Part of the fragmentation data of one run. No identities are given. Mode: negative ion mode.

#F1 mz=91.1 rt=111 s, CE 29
# MZ;intensity [%]
89.9;15
90.7;100

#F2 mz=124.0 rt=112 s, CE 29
# MZ;intensity [%]
61.7;100
79.5;68
104.9;5
123.9;18

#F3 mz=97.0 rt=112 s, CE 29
# MZ;intensity [%]
52.7;3
96.7;100

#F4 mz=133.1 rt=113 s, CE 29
# MZ;intensity [%]
114.9;1
133.0;100

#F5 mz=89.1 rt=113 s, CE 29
# MZ;intensity [%]
71.0;1
74.7;1
88.8;100

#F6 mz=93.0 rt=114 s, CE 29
# MZ;intensity [%]
73.9;1
92.8;100

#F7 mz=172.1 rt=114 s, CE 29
# MZ;intensity [%]
153.0;34
154.0;69
171.9;100

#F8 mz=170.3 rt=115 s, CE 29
# MZ;intensity [%]
71.7;4
152.0;47
153.0;100
154.1;4
170.1;32

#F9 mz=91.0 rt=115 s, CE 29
# MZ;intensity [%]
70.9;1
89.3;2
90.7;100

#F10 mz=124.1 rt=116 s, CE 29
# MZ;intensity [%]
61.8;100
79.6;78
104.9;8
123.8;18

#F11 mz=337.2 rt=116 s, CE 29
# MZ;intensity [%]
163.0;8
190.9;100
192.0;4
249.0;3

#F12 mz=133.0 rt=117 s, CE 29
# MZ;intensity [%]
114.9;1
133.0;100

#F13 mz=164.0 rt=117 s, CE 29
# MZ;intensity [%]
147.0;100
147.9;6
163.9;57

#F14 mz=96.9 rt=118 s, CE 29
# MZ;intensity [%]
52.8;3
96.7;100

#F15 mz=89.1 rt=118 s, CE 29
# MZ;intensity [%]
87.9;32
88.8;100

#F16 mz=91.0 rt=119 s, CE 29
# MZ;intensity [%]
89.8;12
90.8;100

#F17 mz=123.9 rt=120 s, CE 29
# MZ;intensity [%]
61.7;100
79.0;10
79.7;74
103.9;4
104.8;12
123.8;29

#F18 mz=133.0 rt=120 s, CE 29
# MZ;intensity [%]
114.9;1
132.9;100

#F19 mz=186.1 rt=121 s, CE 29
# MZ;intensity [%]
124.0;6
124.9;100
126.0;8
146.9;4
147.9;5
165.8;3
166.9;10
168.0;6
168.8;3
185.9;9

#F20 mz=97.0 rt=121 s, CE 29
# MZ;intensity [%]
52.7;3
96.7;100

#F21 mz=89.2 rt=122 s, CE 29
# MZ;intensity [%]
87.8;16
88.7;100

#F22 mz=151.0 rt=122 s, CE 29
# MZ;intensity [%]
88.9;9
98.6;10
99.9;15
100.8;3
106.7;7
118.8;12
120.8;3
121.8;7
122.8;5
130.9;11
131.8;7
133.0;24
135.9;5
151.0;100

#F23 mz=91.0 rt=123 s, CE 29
# MZ;intensity [%]
74.9;1
90.7;100

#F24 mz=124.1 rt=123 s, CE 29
# MZ;intensity [%]
61.0;4
61.7;100
78.5;3
79.7;75
103.9;6
104.9;12
123.9;26

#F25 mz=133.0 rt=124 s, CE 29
# MZ;intensity [%]
114.9;1
133.0;100

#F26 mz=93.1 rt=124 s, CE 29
# MZ;intensity [%]
60.8;1
73.9;1
92.8;100

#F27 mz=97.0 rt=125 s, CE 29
# MZ;intensity [%]
52.7;3
96.8;100

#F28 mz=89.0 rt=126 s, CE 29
# MZ;intensity [%]
58.9;1
88.8;100

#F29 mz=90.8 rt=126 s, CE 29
# MZ;intensity [%]
89.9;17
90.9;100

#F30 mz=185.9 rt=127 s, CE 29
# MZ;intensity [%]
90.9;18
91.9;18
92.9;25
115.8;17
122.9;19
123.9;45
124.9;33
140.9;21
145.9;15
146.9;45
147.8;49
165.9;45
166.8;100
167.9;38

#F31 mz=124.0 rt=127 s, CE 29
# MZ;intensity [%]
61.8;100
79.1;20
79.8;59
91.8;5
92.8;4
104.1;8
104.8;14
105.9;4
123.7;22

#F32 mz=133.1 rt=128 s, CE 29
# MZ;intensity [%]
114.8;1
132.9;100

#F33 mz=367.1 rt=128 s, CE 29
# MZ;intensity [%]
190.8;100
192.9;7

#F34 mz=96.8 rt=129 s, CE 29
# MZ;intensity [%]
52.8;3
96.7;100

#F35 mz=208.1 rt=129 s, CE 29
# MZ;intensity [%]
119.0;4
119.9;21
120.9;10
145.0;4
146.0;8
163.2;3
164.0;100
165.0;4
188.9;3
190.0;7
208.0;3

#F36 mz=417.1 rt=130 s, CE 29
# MZ;intensity [%]
208.1;100

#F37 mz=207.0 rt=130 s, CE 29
# MZ;intensity [%]
118.8;5
119.8;20
120.9;9
145.0;5
146.0;7
163.9;100
188.9;3
190.0;7

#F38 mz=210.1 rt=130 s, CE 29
# MZ;intensity [%]
119.8;11
120.9;21
122.0;9
146.0;7
147.0;8
164.2;25
165.0;100
166.0;6
190.0;4
190.9;8
192.1;3

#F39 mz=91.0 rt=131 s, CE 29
# MZ;intensity [%]
70.9;1
75.9;1
77.0;1
90.8;100

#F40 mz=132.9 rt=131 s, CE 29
# MZ;intensity [%]
114.9;2
132.9;100

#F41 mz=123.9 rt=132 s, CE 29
# MZ;intensity [%]
61.7;100
79.6;75
91.7;3
92.8;4
103.8;5
104.9;12
123.8;21

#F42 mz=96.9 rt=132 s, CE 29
# MZ;intensity [%]
52.7;2
96.6;100

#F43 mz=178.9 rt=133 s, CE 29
# MZ;intensity [%]
86.8;6
88.7;32
106.5;7
112.9;8
117.0;4
118.8;31
130.9;11
132.9;20
134.8;54
142.9;56
149.0;8
160.1;6
160.9;100
179.0;5

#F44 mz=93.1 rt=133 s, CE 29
# MZ;intensity [%]
73.0;1
91.0;1
92.8;100

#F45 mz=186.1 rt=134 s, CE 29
# MZ;intensity [%]
90.7;12
91.8;23
121.9;15
122.8;17
123.9;37
124.9;40
140.9;16
146.0;13
146.8;38
147.9;35
149.0;12
165.9;51
166.9;100
168.0;48

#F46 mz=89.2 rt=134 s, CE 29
# MZ;intensity [%]
58.9;1
76.0;1
88.8;100

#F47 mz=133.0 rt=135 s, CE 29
# MZ;intensity [%]
114.8;1
132.9;100

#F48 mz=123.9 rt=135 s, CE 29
# MZ;intensity [%]
59.8;4
61.8;100
78.9;12
79.7;59
91.9;4
92.8;3
103.8;4
104.9;11
123.8;27

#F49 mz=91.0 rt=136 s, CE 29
# MZ;intensity [%]
70.9;1
77.0;1
90.8;100

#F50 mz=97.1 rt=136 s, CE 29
# MZ;intensity [%]
52.7;100

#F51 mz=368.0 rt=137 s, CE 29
# MZ;intensity [%]
160.9;3
178.9;100
250.4;9
350.2;67

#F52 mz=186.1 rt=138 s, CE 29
# MZ;intensity [%]
90.9;17
91.8;19
115.9;12
121.8;12
123.0;21
123.9;52
125.0;40
141.0;19
146.0;13
147.0;42
147.9;29
165.7;43
167.0;100
167.9;56

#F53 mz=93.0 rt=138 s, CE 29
# MZ;intensity [%]
91.8;8
92.8;100

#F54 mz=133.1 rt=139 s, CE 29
# MZ;intensity [%]
114.8;2
132.9;100

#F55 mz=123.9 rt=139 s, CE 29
# MZ;intensity [%]
61.6;100
79.0;14
79.6;53
103.9;4
105.0;8
105.8;4
123.9;28

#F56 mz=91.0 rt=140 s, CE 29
# MZ;intensity [%]
73.0;1
76.9;1
77.9;1
88.9;1
90.8;100

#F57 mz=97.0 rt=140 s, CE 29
# MZ;intensity [%]
52.8;2
96.7;100

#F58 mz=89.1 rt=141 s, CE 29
# MZ;intensity [%]
76.0;1
88.8;100

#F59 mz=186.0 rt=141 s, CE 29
# MZ;intensity [%]
90.9;14
91.8;19
92.8;21
115.8;14
122.8;19
123.8;35
124.9;26
140.9;17
146.1;14
146.9;35
147.9;44
165.8;34
166.9;100
168.0;46

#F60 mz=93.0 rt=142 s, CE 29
# MZ;intensity [%]
59.9;1
72.8;1
73.9;1
92.8;100

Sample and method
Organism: Nicotiana tabacum
Strain: White Burley
Method: LC-MS negative ion mode, Thermo LTQ
Material: leaf
Study: M-CMV infected Nicotiana tabacum
